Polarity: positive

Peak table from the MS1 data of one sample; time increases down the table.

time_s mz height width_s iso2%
899 715.204 1.3e1 12 -
899 112.519 8.1e0 8 -
899 615.509 7.6e0 8 -
901 241.897 1.4e1 10 -
901 336.312 9.1e0 8 -
901 100.121 5.1e0 7 -
901 184.927 5.1e0 7 -
902 141.964 1.7e1 9 -
903 111.522 1.5e1 15 -
903 112.518 1.5e1 6 -
903 927.266 1.5e1 8 -
903 108.517 1.1e1 9 -
903 610.200 8.8e0 10 -
903 379.317 5.1e0 6 -
904 482.417 1.7e1 11 -
904 172.991 1.4e1 19 -
904 109.516 6.1e0 18 -
905 270.283 9.1e0 7 -
905 158.971 9.1e0 13 -
905 153.134 8.1e0 11 -
906 102.510 1.4e1 21 -
906 270.287 1.2e1 13 -
906 536.178 1.2e1 11 -
906 274.906 9.6e0 6 -
906 114.961 8.1e0 7 -
907 106.913 7.1e0 12 -
908 336.329 1.1e1 10 -
908 144.990 9.9e0 6 -
908 236.175 8.1e0 8 -
909 422.387 6.1e0 10 -
909 590.433 6.1e0 10 -
909 600.496 5.1e0 9 -
909 161.976 5.1e0 13 -
909 100.821 4.1e0 11 -
910 183.971 1.1e1 9 -
910 673.554 8.3e0 6 -
910 153.128 8.1e0 10 -
910 228.202 8.1e0 17 -
911 396.349 1.0e1 8 -
912 284.914 1.4e1 9 -
